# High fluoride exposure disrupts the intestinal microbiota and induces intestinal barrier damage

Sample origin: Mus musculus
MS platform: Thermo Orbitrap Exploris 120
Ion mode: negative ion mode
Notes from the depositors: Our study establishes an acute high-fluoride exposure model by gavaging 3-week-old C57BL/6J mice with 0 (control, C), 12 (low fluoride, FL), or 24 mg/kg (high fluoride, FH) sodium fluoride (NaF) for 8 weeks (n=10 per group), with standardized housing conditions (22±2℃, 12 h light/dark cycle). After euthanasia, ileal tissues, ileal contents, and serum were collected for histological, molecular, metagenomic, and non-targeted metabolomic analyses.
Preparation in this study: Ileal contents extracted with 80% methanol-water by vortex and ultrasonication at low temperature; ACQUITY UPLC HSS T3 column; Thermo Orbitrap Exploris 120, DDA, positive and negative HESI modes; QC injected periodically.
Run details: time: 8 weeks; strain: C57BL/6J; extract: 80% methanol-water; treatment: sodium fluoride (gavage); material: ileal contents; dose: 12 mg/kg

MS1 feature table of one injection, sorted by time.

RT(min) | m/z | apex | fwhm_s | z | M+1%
4.51 | 217.853 | 7.0e5 | 4 | - | -
4.51 | 495.331 | 5.4e5 | 3 | - | -
4.51 | 305.124 | 4.9e5 | 5 | - | -
4.51 | 301.201 | 4.7e5 | 2 | - | -
4.51 | 554.346 | 3.9e5 | 3 | - | -
4.51 | 195.810 | 1.2e6 | 4 | - | -
4.51 | 136.891 | 1.2e6 | 11 | - | -
4.51 | 827.529 | 9.1e5 | 3 | 1 | 59
4.51 | 279.766 | 5.8e5 | 4 | - | -
4.51 | 955.579 | 5.4e5 | 8 | 1 | 55
4.51 | 153.868 | 5.3e5 | 4 | - | -
4.51 | 807.504 | 4.4e5 | 1 | - | -
4.51 | 524.201 | 3.8e5 | 3 | - | -
4.52 | 527.267 | 1.9e6 | 7 | - | -
4.52 | 473.256 | 1.4e6 | 2 | 1 | 26
4.52 | 888.582 | 1.2e6 | 2 | 1 | 61
4.52 | 570.309 | 7.7e5 | 5 | - | -
4.52 | 513.343 | 5.9e5 | 2 | - | -
4.52 | 463.305 | 4.1e5 | 5 | - | -
4.52 | 561.309 | 1.0e6 | 7 | - | -
4.52 | 500.276 | 1.0e6 | 2 | 1 | 47
4.52 | 929.608 | 7.2e5 | 1 | 1 | 55
4.52 | 221.586 | 7.0e5 | 17 | - | -
4.53 | 99.503 | 1.1e6 | 1 | - | -
4.53 | 737.519 | 8.2e5 | 1 | - | -
4.53 | 527.295 | 4.8e5 | 1 | - | -
4.53 | 939.585 | 2.3e6 | 6 | 1 | 53
4.53 | 830.549 | 1.1e6 | 5 | - | -
4.53 | 390.195 | 1.0e6 | 3 | - | -
4.53 | 856.045 | 7.0e5 | 2 | - | -
4.53 | 552.331 | 4.4e5 | 3 | - | -
4.53 | 681.365 | 4.0e5 | 3 | - | -
4.54 | 90.617 | 1.8e6 | 1 | - | -
4.54 | 893.574 | 9.5e5 | 4 | 1 | 65
4.54 | 611.423 | 6.7e5 | 1 | 2 | 59
4.54 | 283.154 | 5.4e5 | 3 | - | -
4.54 | 773.320 | 4.6e5 | 4 | - | -
4.54 | 501.263 | 3.8e5 | 5 | - | -
4.54 | 444.259 | 2.7e6 | 7 | - | -
4.54 | 90.842 | 1.6e6 | 3 | - | -
4.54 | 113.322 | 1.2e6 | 2 | - | -
4.54 | 859.593 | 5.5e5 | 2 | 1 | 78
4.54 | 400.179 | 4.2e5 | 3 | - | -
4.54 | 878.513 | 4.2e5 | 3 | - | -
4.54 | 489.234 | 2.2e6 | 3 | - | -
4.54 | 448.306 | 1.6e6 | 3 | 1 | 33
4.54 | 816.469 | 1.2e6 | 2 | - | -
4.54 | 896.587 | 7.7e5 | 2 | - | -
4.54 | 497.311 | 7.0e5 | 5 | - | -
4.54 | 704.902 | 6.5e5 | 3 | 2 | 92
4.54 | 99.615 | 6.2e5 | 1 | - | -
4.54 | 938.574 | 4.5e5 | 6 | - | -
4.54 | 573.307 | 4.4e5 | 3 | - | -
4.54 | 146.922 | 3.9e5 | 3 | - | -
4.54 | 119.035 | 3.8e5 | 6 | - | -
4.55 | 771.503 | 1.7e6 | 3 | 1 | 64
4.55 | 90.171 | 1.6e6 | 1 | - | -
4.55 | 101.933 | 1.6e6 | 5 | - | -
4.55 | 933.499 | 4.4e5 | 4 | - | -
4.55 | 856.589 | 4.3e5 | 2 | - | -
4.55 | 363.216 | 2.8e6 | 3 | 1 | 29
4.55 | 385.131 | 1.8e6 | 6 | 1 | 29
4.55 | 90.283 | 1.1e6 | 2 | - | -
4.55 | 897.606 | 8.6e5 | 4 | - | -
4.55 | 453.031 | 8.5e5 | 2 | - | -
4.55 | 935.553 | 8.2e5 | 4 | 1 | 70
4.55 | 607.129 | 6.6e5 | 7 | - | -
4.56 | 439.224 | 2.8e6 | 3 | 1 | 38
4.56 | 463.141 | 1.5e6 | 2 | - | -
4.56 | 489.321 | 1.3e6 | 3 | - | -
4.56 | 767.473 | 6.5e5 | 2 | - | -
4.56 | 409.221 | 4.6e5 | 2 | - | -
4.56 | 342.173 | 2.4e6 | 4 | 1 | 24
4.56 | 452.300 | 1.1e6 | 2 | - | -
4.56 | 647.341 | 1.0e6 | 3 | 1 | 44
4.56 | 457.295 | 8.5e5 | 5 | - | -
4.56 | 827.527 | 4.7e5 | 2 | - | -
4.56 | 909.608 | 4.6e5 | 2 | - | -
4.57 | 465.321 | 1.9e6 | 2 | 1 | 33
4.57 | 873.607 | 1.7e6 | 2 | 1 | 69
4.57 | 503.173 | 1.6e6 | 2 | 1 | 34
4.57 | 501.321 | 1.3e6 | 3 | 1 | 32
4.57 | 351.217 | 9.8e5 | 3 | - | -
4.57 | 869.574 | 9.3e5 | 3 | 1 | 59
4.57 | 466.243 | 9.0e5 | 2 | - | -
4.57 | 500.759 | 7.1e5 | 4 | - | -
4.57 | 463.305 | 6.4e5 | 2 | - | -
4.57 | 457.225 | 5.8e5 | 5 | - | -
4.57 | 311.168 | 5.6e5 | 19 | - | -
4.57 | 825.515 | 5.0e5 | 2 | - | -
4.57 | 503.299 | 4.6e5 | 2 | - | -
4.57 | 849.521 | 4.1e5 | 1 | - | -
4.57 | 523.200 | 1.1e6 | 2 | 1 | 41
4.57 | 441.240 | 9.6e5 | 3 | - | -
4.57 | 285.206 | 7.6e5 | 1 | - | -
4.57 | 428.301 | 6.0e5 | 2 | - | -
4.57 | 473.326 | 5.5e5 | 2 | - | -
4.57 | 833.517 | 5.1e5 | 5 | - | -
4.57 | 505.188 | 5.1e5 | 2 | - | -
4.57 | 565.246 | 5.0e5 | 2 | - | -
